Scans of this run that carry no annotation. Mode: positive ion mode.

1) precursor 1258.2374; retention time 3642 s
104.1073 (5%)
440.7704 (4%)
442.7672 (6%)
501.8414 (5%)
517.8544 (20%)
518.8537 (6%)
519.8515 (36%)
520.8525 (10%)
521.8497 (31%)
522.8498 (5%)
544.6798 (5%)
570.6746 (7%)
572.6716 (13%)
598.6904 (7%)
611.7731 (25%)
612.7767 (19%)
613.7729 (94%)
614.7740 (13%)
615.7733 (10%)
616.6973 (5%)
637.7552 (25%)
638.7543 (21%)
639.7521 (100%)
640.7530 (16%)
641.7523 (11%)
655.7648 (13%)
656.7655 (7%)
657.7633 (47%)
658.7615 (7%)
659.7595 (5%)

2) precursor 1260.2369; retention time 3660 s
442.7663 (6%)
444.7657 (8%)
446.7611 (5%)
517.8493 (7%)
518.8545 (5%)
519.8515 (33%)
520.8520 (10%)
521.8488 (37%)
522.8503 (12%)
523.8472 (26%)
572.6722 (7%)
573.6768 (5%)
574.6728 (14%)
600.6873 (7%)
612.7661 (5%)
613.7704 (38%)
614.7729 (34%)
615.7703 (92%)
616.7751 (9%)
617.7665 (9%)
633.7573 (5%)
639.7527 (38%)
640.7532 (31%)
641.7496 (100%)
642.7516 (8%)
643.7463 (8%)
657.7632 (12%)
658.7634 (17%)
659.7587 (45%)
660.7585 (7%)
661.7598 (5%)

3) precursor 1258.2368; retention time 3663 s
104.1073 (6%)
442.7658 (9%)
444.7666 (7%)
501.8396 (5%)
517.8536 (21%)
518.8555 (6%)
519.8511 (41%)
520.8518 (10%)
521.8498 (30%)
570.6762 (4%)
572.6754 (14%)
598.6910 (8%)
611.7719 (32%)
612.7767 (18%)
613.7729 (92%)
614.7770 (9%)
615.7736 (8%)
616.7032 (4%)
637.7536 (29%)
638.7553 (20%)
639.7512 (100%)
640.7548 (12%)
641.7507 (10%)
655.7646 (11%)
656.7631 (8%)
657.7633 (44%)
658.7646 (5%)

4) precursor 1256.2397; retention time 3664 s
104.1075 (4%)
440.7696 (5%)
442.7675 (6%)
499.8440 (4%)
501.8426 (4%)
515.8571 (10%)
517.8539 (26%)
518.8574 (9%)
519.8513 (39%)
542.6823 (5%)
570.6773 (13%)
596.6871 (8%)
609.7754 (22%)
610.7756 (12%)
611.7751 (78%)
612.7759 (10%)
613.7728 (12%)
627.7691 (5%)
635.7556 (21%)
636.7604 (13%)
637.7537 (100%)
638.7554 (11%)
639.7487 (13%)
653.7710 (10%)
654.7651 (5%)
655.7646 (47%)
656.7651 (4%)
657.7636 (6%)

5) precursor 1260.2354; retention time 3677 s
90.9769 (8%)
442.7668 (9%)
444.7644 (9%)
517.8545 (7%)
519.8517 (39%)
520.8508 (10%)
521.8492 (46%)
522.8502 (11%)
523.8463 (22%)
572.6749 (7%)
574.6677 (14%)
598.6917 (6%)
600.6880 (10%)
613.7719 (38%)
614.7731 (35%)
615.7715 (94%)
616.7690 (11%)
617.7654 (7%)
631.7632 (7%)
639.7497 (37%)
640.7525 (36%)
641.7491 (100%)
642.7484 (12%)
657.7638 (19%)
658.7646 (18%)
659.7604 (48%)
660.7600 (8%)

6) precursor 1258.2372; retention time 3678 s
442.7671 (8%)
444.7651 (5%)
517.8530 (20%)
518.8546 (6%)
519.8516 (39%)
520.8517 (10%)
521.8491 (31%)
570.6756 (6%)
572.6719 (13%)
598.6848 (8%)
611.7745 (26%)
612.7763 (19%)
613.7724 (84%)
614.7776 (11%)
615.7748 (9%)
637.7542 (27%)
638.7560 (23%)
639.7518 (100%)
640.7501 (14%)
641.7481 (9%)
655.7631 (13%)
656.7650 (8%)
657.7628 (49%)
658.7599 (5%)
659.7580 (5%)

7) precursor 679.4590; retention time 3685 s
59.0497 (1%)
64.9936 (1%)
85.1018 (1%)
86.0971 (1%)
89.0598 (1%)
90.9772 (2%)
184.0738 (2%)
486.8205 (1%)
557.8174 (1%)
679.4598 (100%)

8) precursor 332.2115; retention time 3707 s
98.9846 (13%)
174.9388 (3%)
180.8637 (2%)
242.8642 (4%)
258.8775 (5%)
259.8775 (12%)
260.8747 (39%)
268.2631 (6%)
269.2667 (14%)
270.2697 (49%)
271.2727 (5%)
285.8568 (4%)
286.8537 (13%)
302.8664 (3%)
303.8675 (16%)
304.8644 (44%)
332.2122 (100%)

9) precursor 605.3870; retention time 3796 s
69.0704 (1%)
90.9769 (2%)
104.1071 (1%)
121.1014 (1%)
176.9209 (1%)
184.0729 (2%)
196.0056 (1%)
317.1797 (1%)
323.2230 (1%)
368.7756 (1%)
600.0992 (1%)
605.3868 (100%)

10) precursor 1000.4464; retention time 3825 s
86.0969 (25%)
146.9816 (58%)
313.2735 (13%)
463.2222 (5%)
500.3134 (5%)
573.4879 (12%)
595.4692 (100%)
596.4729 (16%)
719.4615 (11%)

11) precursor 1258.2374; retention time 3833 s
104.1073 (7%)
146.9817 (5%)
184.0732 (7%)
442.7669 (7%)
444.7652 (4%)
476.3141 (4%)
478.3292 (7%)
500.3138 (14%)
501.3176 (5%)
501.8399 (5%)
517.8536 (21%)
518.8547 (6%)
519.8513 (36%)
520.8525 (9%)
521.8494 (29%)
528.3445 (6%)
572.6729 (13%)
595.4714 (5%)
598.6879 (8%)
611.7739 (27%)
612.7773 (20%)
613.7729 (91%)
614.7769 (11%)
629.7664 (4%)
637.7542 (26%)
638.7550 (20%)
639.7517 (100%)
640.7535 (11%)
655.7644 (13%)
656.7669 (9%)
657.7626 (44%)
658.7652 (5%)

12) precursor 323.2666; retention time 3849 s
59.0499 (8%)
67.0019 (4%)
232.8355 (7%)
250.8469 (5%)
262.2140 (100%)
263.2175 (8%)
294.8356 (45%)
295.8367 (7%)
308.2439 (4%)
323.2654 (15%)

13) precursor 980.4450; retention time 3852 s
86.0969 (36%)
95.0860 (5%)
104.1073 (4%)
146.9817 (100%)
184.0733 (4%)
476.3128 (6%)
478.3285 (8%)
500.3099 (4%)
549.4877 (27%)
550.4915 (10%)
571.4695 (43%)
572.4717 (20%)
573.4747 (5%)
695.4592 (9%)

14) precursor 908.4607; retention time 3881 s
86.0970 (35%)
146.9817 (100%)
439.2219 (5%)
476.3126 (5%)
549.4880 (30%)
550.4921 (7%)
571.4692 (50%)
572.4738 (9%)
649.7256 (7%)
650.2265 (6%)
650.7215 (4%)
695.4625 (12%)
754.5352 (4%)

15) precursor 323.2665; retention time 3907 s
59.0499 (6%)
232.8349 (6%)
262.2140 (100%)
263.2176 (7%)
294.8355 (43%)
295.8366 (6%)
323.2651 (14%)

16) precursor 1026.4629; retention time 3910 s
86.0969 (35%)
146.9816 (74%)
184.0732 (4%)
339.2885 (10%)
500.3124 (5%)
571.4669 (9%)
599.5029 (14%)
600.5080 (4%)
621.4842 (100%)
622.4883 (18%)
745.4760 (7%)

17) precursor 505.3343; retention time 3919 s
71.0735 (2%)
86.0969 (46%)
87.1002 (3%)
95.0860 (2%)
125.0000 (8%)
163.0154 (11%)
181.0261 (4%)
184.0734 (4%)
338.8007 (2%)
445.2714 (13%)
446.2749 (6%)
505.3376 (100%)

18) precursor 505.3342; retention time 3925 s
71.0735 (2%)
81.0704 (2%)
86.0969 (46%)
87.1003 (3%)
95.0858 (2%)
124.9999 (8%)
163.0153 (12%)
181.0259 (4%)
184.0732 (3%)
445.2711 (12%)
446.2749 (6%)
505.3376 (100%)

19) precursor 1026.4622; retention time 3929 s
86.0970 (37%)
104.1075 (5%)
146.9817 (84%)
184.0732 (7%)
339.2893 (6%)
476.3132 (7%)
504.3450 (4%)
599.5018 (13%)
621.4846 (100%)
622.4894 (21%)
745.4741 (8%)

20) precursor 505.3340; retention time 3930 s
71.0735 (2%)
86.0969 (44%)
87.1001 (3%)
95.0858 (2%)
124.9999 (8%)
163.0153 (11%)
181.0258 (4%)
184.0732 (3%)
338.8005 (2%)
340.7980 (2%)
445.2711 (13%)
446.2745 (6%)
505.3375 (100%)

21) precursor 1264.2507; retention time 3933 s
104.1072 (8%)
146.9815 (18%)
184.0734 (8%)
444.7652 (7%)
446.7641 (8%)
476.3123 (7%)
503.8377 (5%)
519.8503 (13%)
520.8510 (7%)
521.8491 (37%)
522.8502 (13%)
523.8475 (38%)
524.8520 (8%)
525.8455 (13%)
574.6731 (7%)
575.4984 (5%)
576.6713 (15%)
597.4874 (7%)
602.6861 (8%)
609.7744 (6%)
614.7663 (5%)
615.7697 (44%)
616.7711 (41%)
617.7686 (90%)
618.7744 (10%)
621.4808 (7%)
633.7650 (6%)
635.7571 (9%)
641.7507 (46%)
642.7510 (43%)
643.7475 (100%)
644.7473 (12%)
659.7594 (20%)
660.7629 (19%)
661.7582 (44%)
662.7575 (6%)

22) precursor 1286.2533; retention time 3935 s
104.1074 (9%)
146.9817 (20%)
184.0739 (5%)
442.7683 (7%)
444.7658 (4%)
446.7639 (4%)
476.3147 (5%)
500.4821 (5%)
501.8400 (5%)
503.8383 (4%)
517.8535 (7%)
518.4918 (6%)
519.8522 (32%)
520.8527 (10%)
521.8494 (35%)
522.8519 (11%)
523.8478 (21%)
572.6771 (6%)
573.6747 (5%)
574.6701 (12%)
597.4844 (6%)
600.6872 (8%)
613.7717 (37%)
614.7733 (27%)
615.7709 (90%)
616.7724 (11%)
621.4834 (6%)
631.7674 (4%)
639.7520 (36%)
640.7524 (34%)
641.7495 (100%)
642.7491 (8%)
657.7632 (20%)
658.7634 (14%)
659.7603 (44%)
660.7602 (5%)

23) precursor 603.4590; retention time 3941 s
86.0968 (1%)
90.9771 (1%)
207.0994 (1%)
319.1415 (2%)
337.1531 (1%)
351.1775 (1%)
433.3286 (12%)
434.3331 (1%)
603.4590 (100%)

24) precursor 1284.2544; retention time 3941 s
104.1075 (7%)
146.9818 (12%)
184.0736 (6%)
442.7667 (5%)
444.7632 (6%)
501.8426 (5%)
503.8394 (4%)
517.8531 (23%)
518.8568 (6%)
519.8520 (40%)
520.8542 (8%)
521.8498 (29%)
570.6759 (5%)
572.6732 (13%)
595.7679 (5%)
597.4863 (5%)
598.6896 (9%)
611.7739 (31%)
612.7760 (20%)
613.7725 (100%)
614.7766 (11%)
637.7551 (30%)
638.7544 (24%)
639.7516 (99%)
640.7554 (10%)
655.7662 (16%)
656.7648 (10%)
657.7629 (46%)
658.7576 (6%)

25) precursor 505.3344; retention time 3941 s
71.0737 (2%)
86.0969 (38%)
87.1002 (3%)
95.0859 (2%)
124.9999 (6%)
163.0153 (9%)
181.0259 (4%)
184.0731 (3%)
338.8009 (2%)
340.7979 (2%)
445.2713 (11%)
446.2751 (5%)
505.3369 (100%)

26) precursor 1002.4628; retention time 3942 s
86.0969 (33%)
146.9817 (100%)
476.3137 (5%)
504.3443 (4%)
575.5027 (29%)
576.5023 (5%)
595.4741 (5%)
597.4846 (60%)
598.4887 (12%)
721.4770 (10%)

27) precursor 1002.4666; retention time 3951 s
83.0863 (4%)
86.0973 (33%)
146.9823 (100%)
184.0738 (6%)
439.2245 (4%)
575.5057 (28%)
576.5059 (4%)
595.4756 (6%)
597.4872 (57%)
598.4924 (9%)
721.4804 (9%)

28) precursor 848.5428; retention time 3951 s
59.0501 (7%)
81.0708 (6%)
83.0864 (6%)
86.0973 (47%)
95.0863 (5%)
104.1078 (7%)
146.9823 (100%)
184.0750 (5%)
248.0037 (5%)
291.9924 (9%)
462.3365 (6%)
476.3148 (10%)
504.3472 (5%)
575.5067 (23%)
597.4875 (65%)
598.4920 (13%)
721.4789 (11%)
780.5547 (6%)

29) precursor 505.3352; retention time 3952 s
69.0704 (1%)
86.0969 (28%)
87.1002 (2%)
95.0860 (1%)
124.9999 (5%)
163.0154 (8%)
181.0260 (3%)
184.0732 (3%)
338.8011 (2%)
340.7993 (2%)
342.7967 (2%)
364.7799 (1%)
445.2715 (8%)
446.2753 (4%)
505.3366 (100%)

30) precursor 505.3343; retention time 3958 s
71.0736 (1%)
81.0705 (1%)
86.0969 (25%)
87.1001 (2%)
95.0860 (1%)
124.9999 (4%)
163.0153 (6%)
181.0260 (2%)
184.0734 (2%)
338.8014 (2%)
340.7986 (2%)
342.7964 (2%)
364.7806 (2%)
445.2714 (7%)
446.2753 (3%)
505.3362 (100%)

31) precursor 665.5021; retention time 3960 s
59.0502 (5%)
90.9772 (6%)
130.0034 (24%)
148.0139 (100%)
540.4772 (62%)
541.4810 (7%)
558.4875 (87%)
559.4922 (12%)

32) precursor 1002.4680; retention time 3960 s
81.0707 (4%)
83.0863 (4%)
86.0972 (33%)
146.9822 (100%)
184.0742 (6%)
476.3145 (4%)
575.5054 (26%)
595.4683 (6%)
597.4872 (54%)
598.4929 (8%)
721.4827 (10%)

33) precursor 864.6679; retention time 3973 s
86.0969 (10%)
146.9817 (6%)
301.1414 (10%)
500.3132 (11%)
586.5170 (100%)
587.5203 (19%)

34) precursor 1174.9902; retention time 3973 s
586.5167 (100%)
587.5200 (13%)
611.4636 (26%)

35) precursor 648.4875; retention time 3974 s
59.0499 (9%)
69.0704 (5%)
95.0861 (4%)
184.0733 (9%)
262.2530 (5%)
316.1627 (5%)
348.2559 (13%)
366.2677 (100%)
367.2727 (6%)
384.2777 (30%)
554.4587 (5%)

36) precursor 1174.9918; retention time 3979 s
586.5167 (100%)
587.5195 (11%)
611.4634 (28%)

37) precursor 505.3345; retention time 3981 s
69.0704 (1%)
71.0736 (1%)
86.0969 (17%)
87.1002 (1%)
95.0858 (1%)
124.9999 (4%)
163.0154 (4%)
181.0260 (4%)
184.0735 (1%)
274.8719 (1%)
338.8011 (2%)
340.7985 (2%)
342.7965 (2%)
364.7802 (2%)
366.7779 (1%)
368.7740 (1%)
445.2714 (4%)
446.2746 (2%)
505.3358 (100%)

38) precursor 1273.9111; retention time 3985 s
611.4642 (22%)
685.4349 (100%)
686.4383 (17%)

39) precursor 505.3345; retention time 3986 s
81.0704 (1%)
86.0969 (19%)
87.1001 (1%)
124.9999 (4%)
163.0154 (4%)
181.0260 (5%)
184.0733 (1%)
274.8719 (1%)
338.8010 (2%)
340.7993 (2%)
342.7964 (1%)
364.7789 (1%)
445.2713 (4%)
446.2763 (2%)
505.3361 (100%)

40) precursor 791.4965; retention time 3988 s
86.0969 (25%)
129.0523 (15%)
146.9816 (9%)
184.0732 (56%)
476.3137 (8%)
502.3285 (8%)
504.3408 (4%)
685.4346 (100%)
686.4375 (19%)

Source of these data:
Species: Bathymodiolus puteoserpentis
Instrument: Q Exactive
Preparation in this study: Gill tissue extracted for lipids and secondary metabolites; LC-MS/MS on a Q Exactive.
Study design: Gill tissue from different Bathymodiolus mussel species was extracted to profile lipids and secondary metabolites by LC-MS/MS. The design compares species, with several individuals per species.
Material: gill tissue
Data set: Bathymodiolus comp
